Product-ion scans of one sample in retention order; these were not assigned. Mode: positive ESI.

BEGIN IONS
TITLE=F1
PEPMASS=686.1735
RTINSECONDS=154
173.095 161
461.071 244
462.066 184
465.509 173
474.107 128
476.093 999
477.093 512
478.092 198
528.067 126
546.389 124
END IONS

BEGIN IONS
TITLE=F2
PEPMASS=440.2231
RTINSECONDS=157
127.086 155
136.067 118
191.178 103
213.124 176
233.069 999
234.074 208
286.148 110
315.082 103
335.103 106
336.695 112
END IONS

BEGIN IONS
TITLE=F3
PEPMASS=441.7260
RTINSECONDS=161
86.060 135
152.062 154
168.082 141
173.056 166
215.143 172
231.108 200
233.069 999
249.134 135
268.122 160
283.116 156
END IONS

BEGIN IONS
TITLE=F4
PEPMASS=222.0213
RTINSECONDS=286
81.921 79
100.900 70
149.011 90
152.049 192
152.197 66
152.906 68
153.045 222
179.061 999
180.057 89
207.056 99
END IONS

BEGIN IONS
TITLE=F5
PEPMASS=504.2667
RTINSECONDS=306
226.120 130
255.001 146
310.109 171
319.242 127
333.141 137
428.246 155
481.203 134
486.250 250
499.136 159
504.265 999
END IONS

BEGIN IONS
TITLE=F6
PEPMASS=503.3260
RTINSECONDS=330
124.086 101
206.145 98
242.155 110
244.170 718
249.118 94
251.237 93
260.166 999
260.223 98
261.169 281
313.760 118
END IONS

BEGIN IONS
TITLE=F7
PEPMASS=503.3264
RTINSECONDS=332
206.140 153
211.153 114
224.115 116
242.152 151
244.168 780
245.174 249
260.164 999
261.168 151
282.140 112
454.256 118
END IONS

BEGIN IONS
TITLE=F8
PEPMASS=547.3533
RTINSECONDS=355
127.087 77
140.074 110
258.175 77
274.180 999
275.185 198
276.183 109
286.192 77
291.010 76
304.694 81
383.944 95
END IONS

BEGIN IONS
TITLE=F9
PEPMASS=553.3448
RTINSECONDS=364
181.129 65
268.172 163
269.034 88
269.175 89
270.187 357
271.190 84
286.180 999
287.185 272
310.155 65
343.120 68
END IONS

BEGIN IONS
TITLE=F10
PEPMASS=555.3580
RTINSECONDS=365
116.919 63
159.065 56
200.024 60
268.172 133
269.172 66
270.186 825
271.191 90
286.181 999
286.312 55
287.184 238
END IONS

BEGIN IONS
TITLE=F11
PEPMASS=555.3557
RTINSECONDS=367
160.075 100
270.186 498
271.189 220
286.179 999
286.233 120
287.182 270
287.224 106
292.891 100
335.805 100
406.176 107
END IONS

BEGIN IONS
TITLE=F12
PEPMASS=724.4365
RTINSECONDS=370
263.172 66
284.871 62
312.197 60
334.187 57
347.256 77
432.204 60
436.363 61
437.194 999
438.195 289
439.206 135
END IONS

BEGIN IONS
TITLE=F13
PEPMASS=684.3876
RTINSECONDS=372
270.186 999
271.188 204
272.201 518
273.206 84
284.126 37
322.849 37
372.969 37
437.191 76
484.898 41
608.367 46
END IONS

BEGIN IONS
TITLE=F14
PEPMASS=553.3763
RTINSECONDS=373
185.088 39
205.048 39
270.184 357
271.187 88
272.201 491
273.207 89
284.201 999
285.202 259
286.179 67
497.183 41
END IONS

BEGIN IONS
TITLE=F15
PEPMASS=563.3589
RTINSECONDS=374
232.949 110
249.149 120
260.159 110
272.196 132
284.199 112
292.166 260
293.175 167
294.184 999
295.189 157
359.752 127
END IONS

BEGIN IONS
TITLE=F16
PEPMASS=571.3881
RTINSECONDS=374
162.061 52
185.949 57
270.185 200
271.190 66
272.201 539
273.199 171
299.174 61
300.196 999
301.197 198
301.257 52
END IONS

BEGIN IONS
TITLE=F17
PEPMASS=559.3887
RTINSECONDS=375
270.185 204
272.202 999
273.203 243
274.206 46
284.205 46
286.181 47
288.196 992
289.200 243
290.207 64
503.296 40
END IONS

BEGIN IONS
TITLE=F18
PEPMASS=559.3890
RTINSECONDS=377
270.185 267
271.190 28
272.201 999
273.204 228
274.207 28
275.211 24
288.196 833
289.199 222
290.201 27
END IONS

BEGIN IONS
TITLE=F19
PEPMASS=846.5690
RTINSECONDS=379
80.950 191
145.003 138
270.185 262
271.186 239
272.201 271
274.822 140
288.198 999
289.198 207
594.896 214
614.994 243
END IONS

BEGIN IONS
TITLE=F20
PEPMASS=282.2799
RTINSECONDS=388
136.935 194
159.068 999
160.074 250
172.076 279
183.069 251
184.077 827
185.085 260
186.058 246
198.091 696
226.116 229
END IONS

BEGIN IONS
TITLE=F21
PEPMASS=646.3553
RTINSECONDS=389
155.009 157
162.078 517
163.081 226
164.078 123
247.058 159
282.279 141
313.275 999
314.275 327
321.205 134
371.052 128
END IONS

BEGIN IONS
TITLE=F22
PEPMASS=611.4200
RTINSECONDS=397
296.202 349
297.203 125
298.219 598
299.223 216
314.213 999
315.212 222
328.142 139
343.182 149
511.238 133
575.194 129
END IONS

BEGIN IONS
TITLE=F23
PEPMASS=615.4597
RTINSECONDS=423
111.046 117
153.130 232
293.214 129
298.220 101
300.232 275
301.233 237
316.229 999
317.228 282
319.227 519
320.228 243
END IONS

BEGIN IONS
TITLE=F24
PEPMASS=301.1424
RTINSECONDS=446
109.108 519
146.059 739
159.070 713
172.077 999
175.064 985
184.077 500
185.078 666
187.062 626
188.075 706
214.084 786
END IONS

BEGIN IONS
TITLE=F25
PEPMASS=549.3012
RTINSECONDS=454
277.224 305
293.034 287
319.224 291
323.160 245
325.132 235
333.246 235
379.087 249
379.170 999
505.247 235
527.204 256
END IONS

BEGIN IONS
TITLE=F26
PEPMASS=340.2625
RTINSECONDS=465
103.054 169
159.068 246
172.077 303
173.086 200
174.087 184
175.064 262
215.125 162
231.132 165
296.293 210
340.262 999
END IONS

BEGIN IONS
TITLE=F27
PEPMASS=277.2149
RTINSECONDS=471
116.058 153
121.027 324
121.105 207
147.068 397
149.026 521
175.064 999
188.070 226
202.087 342
203.086 205
275.184 191
END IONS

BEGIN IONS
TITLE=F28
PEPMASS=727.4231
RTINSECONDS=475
142.951 74
187.059 95
282.171 85
315.104 159
435.308 167
436.330 118
553.342 86
581.367 135
582.371 75
727.423 999
END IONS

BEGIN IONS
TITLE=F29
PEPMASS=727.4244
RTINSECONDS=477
260.166 108
315.105 250
403.214 112
435.312 522
436.312 272
503.244 140
581.369 183
582.368 116
624.174 105
727.424 999
END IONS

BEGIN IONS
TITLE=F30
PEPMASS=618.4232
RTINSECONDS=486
89.060 999
247.202 764
294.247 452
311.255 558
321.241 603
333.240 441
347.267 541
349.300 469
363.293 480
377.267 519
END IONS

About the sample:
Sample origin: Pseudomonas aeruginosa
Mass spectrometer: maXis
Study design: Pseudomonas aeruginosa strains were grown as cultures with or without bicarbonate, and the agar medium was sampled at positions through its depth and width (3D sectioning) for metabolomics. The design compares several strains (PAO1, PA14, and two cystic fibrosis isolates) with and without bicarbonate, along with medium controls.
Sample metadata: strain: PAO1; treatment: no bicarbonate (control)
Study: Bicarbonate and Pseudomonas 3D
Repository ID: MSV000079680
